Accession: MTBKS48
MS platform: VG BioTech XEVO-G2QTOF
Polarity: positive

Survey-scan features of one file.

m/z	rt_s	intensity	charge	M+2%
443.101	210	3.9e2	-	-
182.985	210	3.6e2	-	-
341.134	210	3.5e2	-	-
158.960	210	8.9e2	-	-
177.055	211	4.9e2	-	-
208.070	211	4.3e2	-	-
397.171	211	4.2e2	-	-
355.115	211	5.4e2	-	-
325.107	211	3.7e2	-	-
239.067	211	3.4e2	-	-
161.075	212	5.3e2	-	-
177.074	212	3.8e2	-	-
612.157	212	3.7e2	-	-
397.162	212	5.9e2	-	-
355.121	212	3.5e2	-	-
209.151	212	7.4e2	-	-
208.142	212	6.0e2	-	-
163.111	212	3.6e2	-	-
238.073	212	7.7e2	-	-
611.161	212	7.6e2	-	-
135.117	212	3.3e2	-	-
208.138	212	5.6e2	-	-
233.081	212	5.0e2	-	-
311.127	212	4.5e2	-	-
328.139	213	4.0e2	-	-
182.986	213	3.9e2	-	-
189.125	213	6.5e2	1	-
239.067	213	3.5e2	-	-
151.112	213	3.9e2	-	-
269.057	213	3.4e2	-	-
354.120	213	3.3e2	-	-
130.966	213	4.5e2	-	-
215.073	213	4.3e2	-	-
581.146	213	3.3e2	-	-
1375.320	213	3.3e2	-	-
208.144	213	6.5e2	-	-
191.143	213	5.8e2	-	-
225.150	213	4.3e2	-	-
757.216	213	5.4e2	-	-
189.128	213	5.2e2	-	-
161.133	213	4.1e2	-	-
149.097	213	4.0e2	-	-
303.049	213	8.5e2	-	-
208.140	213	5.8e2	-	-
581.154	214	4.2e2	1	-
1181.295	214	7.7e2	1	-
1359.350	214	3.5e2	-	-
1341.349	214	6.7e2	-	-
757.207	214	5.3e2	1	-
433.114	214	3.8e2	-	-
379.095	214	7.9e2	1	-
215.076	214	6.0e2	-	-
1341.325	214	6.6e2	-	-
130.965	215	5.4e2	-	-
465.102	215	4.3e2	-	-
128.951	215	4.1e2	-	-
219.105	215	3.4e2	-	-
268.083	215	3.5e2	-	-
449.100	215	4.4e2	-	-
268.079	215	3.4e2	-	-
1375.345	215	9.0e2	1	-
1342.358	215	6.9e2	-	-
1347.366	215	5.8e2	-	-
617.612	215	3.9e2	-	-
303.054	215	4.3e2	-	-
1181.311	216	7.8e2	-	-
449.106	216	3.4e2	-	-
169.978	216	4.1e2	-	-
1374.332	216	4.8e2	-	-
147.045	216	4.3e2	-	-
1374.375	216	4.7e2	-	-
197.118	216	3.8e2	-	-
449.111	217	4.2e2	-	-
1373.383	217	4.0e2	-	-
251.093	217	5.3e2	-	-
339.108	217	9.1e2	-	-
237.187	217	9.3e2	-	-
1373.359	217	6.1e2	-	-
369.114	217	3.5e2	-	-
130.967	217	5.3e2	-	-
128.956	217	4.0e2	-	-
339.110	218	8.1e2	-	-
182.984	218	5.6e2	-	-
608.168	218	4.9e2	-	-
186.958	218	6.5e2	-	-
86.097	218	3.5e2	-	-
608.147	218	3.4e2	-	-
211.135	218	3.5e2	-	-
211.132	218	4.5e2	-	-
169.976	219	4.9e2	-	-
741.217	219	3.9e2	-	-
191.146	219	3.5e2	-	-
209.040	220	5.5e2	-	-
209.154	220	4.3e2	-	-
163.039	220	6.8e2	-	-
169.979	220	4.3e2	-	-
209.049	220	4.0e2	-	-
209.046	221	5.8e2	-	-
154.990	221	3.9e2	-	-
303.132	221	7.0e2	-	-
104.034	221	4.9e2	-	-
288.053	221	4.4e2	-	-
218.103	221	5.9e2	-	-
154.088	221	4.5e2	-	-
104.038	221	3.7e2	-	-
173.099	222	5.0e2	-	-
130.965	222	4.8e2	-	-
355.114	222	3.4e2	-	-
633.115	222	4.8e2	1	-
648.076	222	6.7e2	-	-
325.054	222	4.3e2	-	-
162.057	222	4.2e2	-	-
598.179	222	4.2e2	-	-
633.126	222	4.2e2	-	-
520.183	222	3.4e2	-	-
436.122	223	3.8e2	-	-
443.297	223	4.7e2	-	-
598.172	223	5.6e2	1	-
1344.371	224	3.4e2	-	-
339.105	224	3.8e2	-	-
207.064	224	5.0e2	-	-
1343.343	224	4.0e2	-	-
182.987	224	3.5e2	-	-
207.067	225	5.4e2	-	-
182.984	225	3.9e2	-	-
597.179	225	7.8e2	-	-
627.191	225	4.5e2	-	-
303.049	225	4.0e2	-	-
434.125	225	8.9e2	-	-
207.063	225	6.0e2	-	-
287.054	225	5.4e2	-	-
317.064	225	5.0e2	-	-
231.052	225	5.3e2	-	-
128.950	225	3.4e2	-	-
627.181	226	7.8e2	-	-
193.088	226	3.4e2	-	-
109.027	226	3.6e2	-	-
127.039	226	9.2e2	-	-
450.105	226	8.9e2	-	-
186.956	226	8.7e2	-	-
130.966	226	5.0e2	-	-
207.138	227	3.8e2	-	-
339.106	227	3.6e2	-	-
465.125	227	4.0e2	-	-
169.976	227	5.6e2	-	-
207.067	227	4.5e2	-	-
596.174	228	4.2e2	-	-
182.985	228	4.1e2	-	-
611.157	228	3.4e2	1	-
596.158	228	4.4e2	-	-
626.172	228	5.5e2	-	-
288.059	229	4.7e2	-	-
433.118	229	7.7e2	-	-
169.978	229	5.2e2	-	-
128.107	229	8.5e2	-	-
171.994	229	3.3e2	-	-
433.112	229	6.4e2	-	-
207.139	230	4.9e2	-	-
189.127	231	5.5e2	-	-
463.126	231	4.1e2	-	-
182.985	231	3.6e2	-	-
169.976	231	5.2e2	-	-
433.112	231	5.8e2	-	-
625.175	231	3.6e2	-	-
162.094	231	5.3e2	-	-
130.966	231	5.2e2	-	-
207.143	231	3.8e2	-	-
442.135	232	3.5e2	-	-
189.092	232	5.2e2	1	-
182.985	232	3.6e2	-	-
799.334	232	4.0e2	-	-
219.098	233	5.0e2	-	-
154.990	233	3.8e2	-	-
463.124	233	3.7e2	-	-
1181.284	233	3.4e2	-	-
207.065	233	5.6e2	-	-
799.345	233	3.4e2	-	-
219.102	234	4.1e2	-	-
169.977	234	6.2e2	-	-
239.095	234	4.1e2	-	-
595.164	234	3.3e2	-	-
130.966	235	4.6e2	-	-
110.019	235	4.7e2	-	-
207.068	235	4.6e2	-	-
412.210	236	3.5e2	-	-
128.951	236	6.6e2	-	-
169.978	236	6.4e2	-	-
193.127	236	4.5e2	-	-
111.020	236	4.3e2	-	-
169.975	237	5.2e2	-	-
154.990	237	4.0e2	-	-
976.261	237	3.3e2	-	-
976.241	238	7.6e2	1	-
182.080	238	3.8e2	-	-
438.235	238	3.6e2	-	-
528.068	238	3.4e2	-	-
632.079	238	4.7e2	-	-
288.059	238	6.3e2	-	-
225.149	238	4.9e2	-	-
725.229	239	9.8e2	1	-
